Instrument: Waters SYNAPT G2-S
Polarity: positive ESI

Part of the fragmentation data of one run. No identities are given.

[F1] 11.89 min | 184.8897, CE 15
strong (>30%): 147.084 171.093 131.064 159.080

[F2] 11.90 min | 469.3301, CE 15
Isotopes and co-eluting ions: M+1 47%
strong (>30%): 329.163 357.146

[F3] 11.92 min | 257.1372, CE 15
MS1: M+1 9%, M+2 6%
strong (>30%): 205.168 214.125 191.163 190.096 137.881 242.182 185.132 131.062 184.101

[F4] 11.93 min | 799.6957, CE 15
strong (>30%): 799.698 515.462 339.086 532.323 499.820 324.676 514.262
medium (5-30%): 645.549 758.439 495.398 511.186 619.958 667.733 339.191

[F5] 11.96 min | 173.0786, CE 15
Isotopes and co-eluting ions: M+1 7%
strong (>30%): 118.067 130.067 146.097 144.080 158.097 123.073 117.056 128.063

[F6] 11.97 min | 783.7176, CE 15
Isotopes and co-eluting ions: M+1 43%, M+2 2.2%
strong (>30%): 783.718
weak (<5%): 612.363 737.727 757.495 640.735 752.292 599.165 325.661 743.430 761.674 510.158 469.115 635.639 570.873 610.254 595.168 475.668 715.922 701.398 558.523 704.732 764.429

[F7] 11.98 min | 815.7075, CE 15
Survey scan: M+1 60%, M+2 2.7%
strong (>30%): 815.706
medium (5-30%): 519.406 559.470 534.424 563.235
weak (<5%): 573.479 587.501 552.512 574.470 784.927 553.521 300.135 756.442 450.100 573.498 250.106 607.150 620.160 632.209 710.818 300.203 571.775

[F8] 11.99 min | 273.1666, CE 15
strong (>30%): 273.169 178.137 176.145 207.858 214.157
medium (5-30%): 181.083 174.130

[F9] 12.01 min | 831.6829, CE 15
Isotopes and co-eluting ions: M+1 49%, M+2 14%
strong (>30%): 533.832 402.652 309.361 815.718 542.371 127.112 467.254 552.257 394.015 276.692 104.050 258.037 710.232 775.053 279.984 420.009 460.848 521.319 665.418 307.126 370.174 416.978

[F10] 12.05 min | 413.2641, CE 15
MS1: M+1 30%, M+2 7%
strong (>30%): 234.985 413.268 299.274 210.939 148.928 313.136 171.001 270.242 325.131 149.080 327.169
medium (5-30%): 301.148 206.975 303.105 317.974

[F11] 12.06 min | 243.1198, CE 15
strong (>30%): 124.089 130.060 146.086 161.098 188.118 196.244 189.100 197.095 216.176 159.119 216.127 162.104 200.142 146.093
medium (5-30%): 124.084

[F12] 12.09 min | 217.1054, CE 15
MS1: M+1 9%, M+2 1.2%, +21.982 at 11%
strong (>30%): 166.134 137.895 150.083 173.142 133.038 198.131 105.024 102.974 134.876 153.044 120.886 134.041 200.130 105.067 122.022 174.125 135.070 202.794 134.071 133.984 191.137 209.184

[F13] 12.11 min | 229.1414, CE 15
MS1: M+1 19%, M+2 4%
strong (>30%): 149.087 167.075 145.078 136.091 175.073 149.081 146.100 145.075

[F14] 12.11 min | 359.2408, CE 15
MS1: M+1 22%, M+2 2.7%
strong (>30%): 359.243
medium (5-30%): 326.973
weak (<5%): 289.147 326.838

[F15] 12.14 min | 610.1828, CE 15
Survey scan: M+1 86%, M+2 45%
strong (>30%): 355.067 267.000 268.000 221.085 355.074 326.965
medium (5-30%): 281.047 281.055 121.011 400.988 460.685 332.916 415.038 175.801 570.302 223.079 149.045 222.093 381.693 548.197 282.045 226.046

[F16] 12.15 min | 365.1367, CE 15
strong (>30%): 365.137 236.191 340.882 307.189 297.116 234.918 177.793 215.117 235.986 233.970 282.934 326.968 345.032 202.877 293.259 306.220

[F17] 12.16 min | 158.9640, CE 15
strong (>30%): 116.061 134.078 142.066 134.095

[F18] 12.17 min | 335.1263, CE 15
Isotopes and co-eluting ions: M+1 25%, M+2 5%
strong (>30%): 162.921 197.084 252.083 258.252 184.889 213.111 145.101 319.172

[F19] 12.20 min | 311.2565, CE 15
strong (>30%): 127.052 123.081 135.116 229.092 225.917
medium (5-30%): 213.112

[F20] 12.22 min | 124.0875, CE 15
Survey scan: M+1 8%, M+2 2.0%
strong (>30%): 124.086 108.896 112.979
medium (5-30%): 102.889

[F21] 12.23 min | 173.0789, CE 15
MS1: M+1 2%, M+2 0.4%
strong (>30%): 130.034 109.075 130.065 131.067 117.047 137.875 159.093 160.008 160.879

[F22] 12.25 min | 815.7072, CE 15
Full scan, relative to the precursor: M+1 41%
strong (>30%): 815.700 815.719
medium (5-30%): 559.465 537.489 552.502 587.512 601.080 626.216 357.149 609.872 537.476 761.494 552.511 510.191 709.100 566.526 573.480 611.441 491.405 716.368 772.323
weak (<5%): 565.511

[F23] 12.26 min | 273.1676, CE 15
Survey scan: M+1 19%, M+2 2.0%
strong (>30%): 273.169
medium (5-30%): 150.087 104.993 202.161 193.053 161.085 198.097 107.061 155.057 233.077 232.099

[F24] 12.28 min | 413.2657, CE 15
strong (>30%): 332.400 338.284 290.900 390.375 366.726 100.074 283.944 353.373 282.084 368.441 407.904 303.122 339.325 239.071 278.952 306.874 378.943 127.053 177.014 217.904 302.969 209.235

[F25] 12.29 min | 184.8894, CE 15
strong (>30%): 146.961 154.936 124.834 170.075 142.165

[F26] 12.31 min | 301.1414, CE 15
strong (>30%): 119.978 161.030 232.200 214.013 168.114 159.096 194.137 164.796

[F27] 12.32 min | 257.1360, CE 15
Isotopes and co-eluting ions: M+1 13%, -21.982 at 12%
strong (>30%): 209.234 188.109 113.967 198.128 131.073 180.081 201.136

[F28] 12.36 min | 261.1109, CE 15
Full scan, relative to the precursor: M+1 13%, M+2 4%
strong (>30%): 160.097 130.045 188.142 147.045 149.103 188.106 230.073 173.032 136.079 190.158 201.983 146.192 162.100 168.084 139.907 146.062 203.029 113.027

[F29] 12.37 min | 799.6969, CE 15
strong (>30%): 799.689 542.377 708.332 776.542 514.364 545.445 728.094 238.955 357.143 621.132 799.704 144.924 288.847 319.700 357.898 607.742 280.970 293.793 286.075 327.114
medium (5-30%): 619.405 270.980

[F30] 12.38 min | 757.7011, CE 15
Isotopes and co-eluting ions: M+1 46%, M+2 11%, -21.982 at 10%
strong (>30%): 757.706 281.052 757.691 226.951 622.885 343.009
medium (5-30%): 147.068 624.145 415.113 430.952 625.532 149.047 224.867 435.298 333.058 505.110 717.594 265.019 386.010 411.001 503.365 423.320

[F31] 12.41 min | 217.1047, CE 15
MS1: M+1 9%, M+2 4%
strong (>30%): 201.969 125.855 129.936 201.232 119.024 141.160 217.106 150.164 186.896 203.119 126.912 146.123 158.172 108.142 133.014 176.119 190.840 172.216 164.963 147.056 149.119 176.959

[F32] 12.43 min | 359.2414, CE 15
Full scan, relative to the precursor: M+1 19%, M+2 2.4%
strong (>30%): 359.239
medium (5-30%): 185.889 313.205 317.081

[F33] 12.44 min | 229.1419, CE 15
strong (>30%): 213.122 167.075 134.100 149.079 150.062 174.094 214.156 229.142 190.117 190.109 151.089 105.070 174.127 145.076
medium (5-30%): 162.099 203.979 214.124 121.064

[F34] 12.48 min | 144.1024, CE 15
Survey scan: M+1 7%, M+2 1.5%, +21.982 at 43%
strong (>30%): 144.102
medium (5-30%): 105.952

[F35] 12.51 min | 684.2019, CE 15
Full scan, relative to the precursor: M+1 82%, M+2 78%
strong (>30%): 341.018 429.086 654.050 267.001 207.032 281.051 430.095 222.085 355.071
medium (5-30%): 356.070 431.088 147.065 284.853 221.082 343.016 528.465 400.986 207.041 401.983 226.058 250.967 400.979

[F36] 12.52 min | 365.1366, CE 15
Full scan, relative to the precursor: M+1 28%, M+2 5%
strong (>30%): 184.887 365.138 350.202 223.941 305.203 306.805 240.162
medium (5-30%): 240.919 203.055 264.177

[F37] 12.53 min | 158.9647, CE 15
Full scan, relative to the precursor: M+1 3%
strong (>30%): 155.807 146.060 121.079 122.083 155.970

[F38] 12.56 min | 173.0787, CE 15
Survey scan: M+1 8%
strong (>30%): 146.071 115.052 147.065 145.092 144.085 132.082 159.040 173.075 158.072 130.064 143.075 144.079

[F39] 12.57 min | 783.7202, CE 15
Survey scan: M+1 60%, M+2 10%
strong (>30%): 783.720
weak (<5%): 558.182 494.561 620.145 609.198 681.980 386.068 507.106 551.983 668.641 761.385 567.916 139.914 450.300 649.191 731.123 775.735 251.127 562.175 676.946 399.155 431.126

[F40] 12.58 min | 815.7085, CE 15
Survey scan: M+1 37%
strong (>30%): 815.705 815.720
medium (5-30%): 573.480 316.739 684.010 606.484 575.493 537.485 554.845 759.778
weak (<5%): 735.413 451.162 800.982 559.469 559.458 642.711 445.804 283.018 557.106 320.890 566.516 600.528

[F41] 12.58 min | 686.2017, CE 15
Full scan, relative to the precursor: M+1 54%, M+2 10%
strong (>30%): 209.027 341.023 431.088 355.069 223.082 207.033 493.831 655.724 343.017 344.020 429.097 359.033 221.088 629.320 439.239 147.064 654.375 429.087 360.118 549.466 208.038 430.079

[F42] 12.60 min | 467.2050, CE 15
strong (>30%): 129.048 327.703 235.166 409.845 357.347 368.663 467.210 311.087 234.817 350.808 198.953 323.330 314.788 425.490 452.109 455.398 428.528 339.383 450.729 300.799 441.543 270.954

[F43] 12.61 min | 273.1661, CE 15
strong (>30%): 273.164 259.116 166.068 257.137 114.104 153.057 192.140 166.116
medium (5-30%): 261.260 224.920 204.153 217.086 196.113 145.101 211.063 215.094

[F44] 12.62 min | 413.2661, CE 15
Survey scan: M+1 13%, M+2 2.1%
strong (>30%): 344.144 379.425 351.248 324.160 373.154 144.091 357.150 370.654 413.266 408.197 241.046

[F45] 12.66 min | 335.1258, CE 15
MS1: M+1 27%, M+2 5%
strong (>30%): 149.090 145.066 172.039 208.117 264.124 145.189 173.099

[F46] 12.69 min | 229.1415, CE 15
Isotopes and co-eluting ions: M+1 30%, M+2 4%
strong (>30%): 229.145 222.979 173.101 149.073 158.094 174.129 115.056 183.776 203.087 222.218 174.031 167.071 218.120 161.055
medium (5-30%): 178.116 196.076 107.061 212.241

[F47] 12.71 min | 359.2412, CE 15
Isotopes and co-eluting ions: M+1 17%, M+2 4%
strong (>30%): 359.242
medium (5-30%): 274.974 184.889 266.857 268.297 323.270 136.093 159.899 265.124 163.077 354.039 144.067 207.125
weak (<5%): 316.095 219.112 269.304 233.139

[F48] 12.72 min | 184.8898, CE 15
strong (>30%): 117.058 148.085 182.097 131.073 136.087 132.080 144.082

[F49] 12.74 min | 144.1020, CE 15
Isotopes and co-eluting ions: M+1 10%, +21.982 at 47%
strong (>30%): 144.104
medium (5-30%): 105.958 103.054 137.853 108.870 110.141 103.110 115.055 134.911

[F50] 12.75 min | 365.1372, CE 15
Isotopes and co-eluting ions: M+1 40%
strong (>30%): 314.998 295.686 204.121 219.942 260.224 290.214 296.921 155.063 322.205 215.025 270.806 273.861 234.037 356.387 284.798 304.689 316.209 242.151 252.174 262.000 356.272 360.827

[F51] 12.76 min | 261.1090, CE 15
strong (>30%): 156.813 136.114 248.053 177.123 123.059 180.083 135.094 140.077
medium (5-30%): 231.105

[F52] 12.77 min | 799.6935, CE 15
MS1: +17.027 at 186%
strong (>30%): 514.238 634.650 749.935 799.695 750.434 736.224 480.974 323.122 567.042 282.049 467.970 732.087 446.934
medium (5-30%): 514.989 525.005 709.802 793.844 647.672 749.949 439.150 423.797 523.477

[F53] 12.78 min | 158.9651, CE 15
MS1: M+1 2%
strong (>30%): 147.081 143.073 135.093 132.069 134.096 123.081

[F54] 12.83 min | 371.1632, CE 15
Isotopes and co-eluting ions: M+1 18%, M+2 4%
strong (>30%): 371.159 126.095 361.140
medium (5-30%): 249.114 313.158 284.270 275.107 131.085

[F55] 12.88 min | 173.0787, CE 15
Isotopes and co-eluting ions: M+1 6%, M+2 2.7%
strong (>30%): 118.066 158.088 145.088 148.088 115.054

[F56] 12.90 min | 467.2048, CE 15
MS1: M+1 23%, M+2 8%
strong (>30%): 311.085 198.969 467.199 242.952 467.210 336.086 399.177 426.214 198.956 257.118
medium (5-30%): 285.016 243.955 321.833 361.700 355.084 198.962 359.668 355.072 242.958

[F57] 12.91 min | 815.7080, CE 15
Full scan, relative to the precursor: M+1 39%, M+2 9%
strong (>30%): 815.711
medium (5-30%): 537.492 573.473 538.492 585.513 795.432
weak (<5%): 535.436 682.805 565.528 452.700 357.918 497.768 551.491 551.506 568.974 617.376 246.974 560.477 151.149 430.052 667.169 680.856

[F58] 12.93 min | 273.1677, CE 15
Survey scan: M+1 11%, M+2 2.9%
strong (>30%): 273.170 273.165 228.104 116.072 187.979
medium (5-30%): 267.335 171.057 212.175 196.946 239.220 119.936 158.096 200.254 258.094 156.001 212.803 176.143 187.089 228.770 231.895 180.080 257.143

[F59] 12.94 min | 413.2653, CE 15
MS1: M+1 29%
strong (>30%): 371.156 372.169 371.169 375.195 216.122 276.082 327.783
medium (5-30%): 413.263 120.005 165.034 387.340 392.240 104.015 368.448 244.938 387.228 114.880 329.351 373.170 288.160 381.197 147.850

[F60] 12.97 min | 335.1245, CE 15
strong (>30%): 213.116 240.108 333.058 295.308 210.936

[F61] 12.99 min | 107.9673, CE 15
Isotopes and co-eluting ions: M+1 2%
strong (>30%): 108.081

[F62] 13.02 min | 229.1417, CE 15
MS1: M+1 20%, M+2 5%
strong (>30%): 189.115 128.966 229.139 213.967 220.975 189.125 146.073 132.069 214.083 123.957 124.089 188.139 148.090 190.114 216.110
medium (5-30%): 174.127 176.114 167.074 148.086 229.144

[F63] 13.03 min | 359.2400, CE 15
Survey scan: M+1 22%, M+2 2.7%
strong (>30%): 359.241
medium (5-30%): 313.317 353.960 296.236
weak (<5%): 319.230 224.027 307.145 330.254 349.164 304.935 146.064 140.168 272.177 343.290 241.133 310.763 284.264 286.121 317.131
